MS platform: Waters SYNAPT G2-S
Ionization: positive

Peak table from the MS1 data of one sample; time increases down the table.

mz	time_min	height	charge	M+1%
100.957	8.64	2.5e3	-	-
335.124	8.72	2.4e4	-	-
351.098	8.72	1.2e4	-	-
610.019	8.72	6.7e3	3	114
615.345	8.72	3.0e3	-	-
572.321	8.72	2.6e3	-	-
542.302	8.72	2.2e3	-	-
301.140	8.78	3.6e4	-	-
705.417	8.78	2.7e4	-	-
522.303	8.78	1.4e4	-	-
683.405	8.78	1.3e4	2	71
536.642	8.78	9.4e3	3	74
478.277	8.78	7.4e3	-	-
691.393	8.78	5.2e3	-	-
535.324	8.78	3.2e3	-	-
527.960	8.78	2.4e3	-	-
573.340	8.86	3.2e4	-	-
617.366	8.86	2.4e4	-	-
603.340	8.86	1.1e4	1	33
581.327	8.86	1.0e4	-	-
661.391	8.86	5.5e3	2	75
647.365	8.86	3.8e3	-	-
640.382	8.86	3.8e3	-	-
658.915	8.86	2.5e3	-	-
485.288	8.92	4.2e4	-	-
529.314	8.92	1.3e4	-	-
441.263	8.92	8.6e3	-	-
683.431	9.00	7.4e4	-	-
727.457	9.00	7.2e4	1	35
771.482	9.00	3.2e4	1	40
639.406	9.00	2.7e4	-	-
634.451	9.00	8.9e3	-	-
766.527	9.00	8.8e3	-	-
815.509	9.00	8.5e3	1	51
228.232	9.00	3.1e3	-	-
810.552	9.00	2.2e3	-	-
507.327	9.06	2.7e4	-	-
595.380	9.06	2.2e4	1	29
331.223	9.06	6.6e3	-	-
375.249	9.06	6.2e3	-	-
611.354	9.06	5.0e3	-	-
313.213	9.06	4.7e3	-	-
350.265	9.12	4.7e3	-	-
228.232	9.26	3.6e3	-	-
297.240	9.34	4.7e4	1	17
341.266	9.34	3.8e4	1	19
429.318	9.34	3.5e4	-	-
385.291	9.34	3.5e4	-	-
357.239	9.34	2.7e3	-	-
373.232	9.48	2.6e3	-	-
311.255	9.53	4.0e4	1	17
355.281	9.53	1.6e4	1	19
327.229	9.53	3.3e3	-	-
399.306	9.53	2.4e3	1	22
337.234	9.59	2.2e4	-	-
256.263	9.59	7.5e3	-	-
282.279	9.67	6.6e3	-	-
413.286	9.67	2.2e3	-	-
184.889	9.73	3.3e3	-	-
325.271	9.87	1.2e4	1	23
369.296	9.95	2.3e4	-	-
413.322	9.95	1.4e4	-	-
550.626	9.95	7.7e3	1	40
457.348	9.95	5.9e3	-	-
385.270	9.95	2.8e3	-	-
170.097	10.00	6.9e3	-	-
301.075	10.06	2.1e3	-	-
311.126	10.20	2.6e3	-	-
427.337	10.28	3.2e3	-	-
383.312	10.28	3.1e3	-	-
495.337	10.28	2.4e3	-	-
524.359	10.53	2.2e3	-	-
229.141	10.61	4.7e3	-	-
393.296	10.67	2.2e4	-	-
413.265	10.67	6.3e3	1	25
429.239	10.67	4.1e3	1	12
173.079	10.75	6.9e3	-	-
273.167	11.08	2.9e3	-	-
441.296	11.13	3.5e3	1	31
457.270	11.21	3.3e3	1	31
215.125	11.73	3.6e3	-	-
610.182	12.20	1.4e4	1	58
631.110	12.20	2.6e3	-	-
553.388	12.47	3.2e4	-	-
684.201	12.53	4.2e3	1	62
217.104	12.80	5.5e3	-	-
125.083	12.80	2.6e3	-	-
124.087	12.94	1.0e4	-	-
102.128	13.13	2.9e3	-	-
258.899	13.21	5.1e3	-	-
122.925	13.21	3.4e3	-	-
232.896	13.21	2.2e3	-	-
158.964	13.27	7.6e3	-	-
446.886	13.27	6.4e3	-	-
103.956	13.27	5.2e3	-	-
230.140	13.27	4.8e3	-	-
106.951	13.27	3.9e3	-	-
128.144	13.27	3.6e3	-	-
144.982	13.27	3.3e3	-	-
394.873	13.27	3.2e3	-	-
